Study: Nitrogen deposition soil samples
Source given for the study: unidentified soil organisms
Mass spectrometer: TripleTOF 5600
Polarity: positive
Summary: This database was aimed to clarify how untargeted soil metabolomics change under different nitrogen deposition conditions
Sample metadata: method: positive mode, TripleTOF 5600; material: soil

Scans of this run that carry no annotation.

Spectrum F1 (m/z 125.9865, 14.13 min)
- 40.9738 | 47
- 55.9595 | 3
- 56.9675 | 4
- 71.9533 | 30
- 84.9606 | 100

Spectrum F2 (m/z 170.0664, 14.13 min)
- 66.0198 | 12
- 67.9420 | 3
- 68.9834 | 100
- 84.9611 | 3
- 86.9930 | 30
- 110.0091 | 18

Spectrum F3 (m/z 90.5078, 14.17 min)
- 40.0215 | 4
- 41.0296 | 9
- 49.9869 | 4
- 56.9657 | 11
- 57.9355 | 100
- 73.9292 | 3
- 81.9379 | 3
- 81.9587 | 2
- 83.9373 | 14
- 84.9423 | 5
- 85.9402 | 3

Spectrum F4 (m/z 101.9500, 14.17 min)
- 41.0417 | 13
- 42.0364 | 7
- 43.0206 | 26
- 43.0583 | 12
- 55.9589 | 100
- 56.9653 | 11
- 57.9363 | 3
- 58.0672 | 11
- 60.0471 | 8
- 60.9507 | 3
- 60.9593 | 5
- 71.9527 | 57
- 72.9379 | 6
- 73.9315 | 10
- 74.0986 | 5
- 101.9507 | 29

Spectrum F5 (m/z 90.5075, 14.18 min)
- 41.0285 | 5
- 49.9881 | 4
- 56.9670 | 5
- 57.9357 | 100
- 72.9357 | 2
- 81.9372 | 5
- 83.9366 | 13
- 84.9440 | 4

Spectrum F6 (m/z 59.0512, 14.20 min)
- 41.0392 | 6
- 42.0145 | 14
- 42.8937 | 6
- 43.0201 | 100
- 53.0039 | 3
- 59.0512 | 7

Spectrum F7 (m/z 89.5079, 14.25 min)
- 55.9353 | 32
- 68.9928 | 3
- 71.9286 | 3
- 72.9379 | 9
- 80.9427 | 4
- 81.9367 | 100
- 82.9382 | 6

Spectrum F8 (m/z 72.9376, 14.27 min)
- 42.0116 | 8
- 42.0156 | 16
- 43.0070 | 21
- 43.0231 | 100
- 45.0407 | 49
- 49.9894 | 20
- 55.9379 | 30

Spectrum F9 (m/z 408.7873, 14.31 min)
- 84.9622 | 16
- 128.8755 | 3
- 156.8886 | 26
- 170.9258 | 16
- 172.8618 | 100
- 201.8587 | 17
- 201.8797 | 34
- 202.8653 | 25
- 203.8745 | 9
- 215.7861 | 26
- 230.8929 | 59
- 244.7870 | 14
- 246.8088 | 5
- 260.9167 | 24
- 274.8084 | 27
- 276.7838 | 10
- 302.8656 | 16
- 318.7708 | 21
- 318.7904 | 37
- 318.8004 | 40

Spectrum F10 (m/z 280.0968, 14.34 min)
- 41.0422 | 6
- 55.9370 | 5
- 56.9439 | 5
- 57.0719 | 12
- 58.0745 | 5
- 72.9385 | 9
- 84.9601 | 24
- 89.9384 | 5
- 93.0343 | 9
- 100.9308 | 20
- 100.9687 | 7
- 117.9346 | 35
- 118.9420 | 25
- 121.0268 | 15
- 122.0313 | 11
- 129.8660 | 4
- 130.9813 | 9
- 135.9455 | 24
- 141.9733 | 7
- 142.9796 | 12
- 143.8571 | 7
- 144.9587 | 18
- 145.8591 | 13
- 149.0229 | 95
- 150.0266 | 100
- 156.8887 | 5
- 157.8621 | 5
- 158.9041 | 7
- 160.9905 | 23
- 172.8631 | 4
- 174.0329 | 6
- 192.8371 | 5
- 201.8848 | 7
- 202.0494 | 5
- 202.8953 | 16
- 220.8737 | 7

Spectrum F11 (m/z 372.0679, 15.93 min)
- 46.0685 | 10
- 73.0472 | 43
- 74.0453 | 11
- 98.9854 | 9
- 111.0410 | 3
- 202.8815 | 9
- 208.0410 | 2
- 220.8732 | 5
- 249.9850 | 7
- 250.9689 | 20
- 251.9631 | 38
- 266.0239 | 20
- 266.9980 | 54
- 267.0198 | 8
- 268.0002 | 100
- 281.0516 | 16
- 282.0423 | 34
- 355.0598 | 9
- 355.1035 | 21
- 356.0524 | 12
- 356.0700 | 56
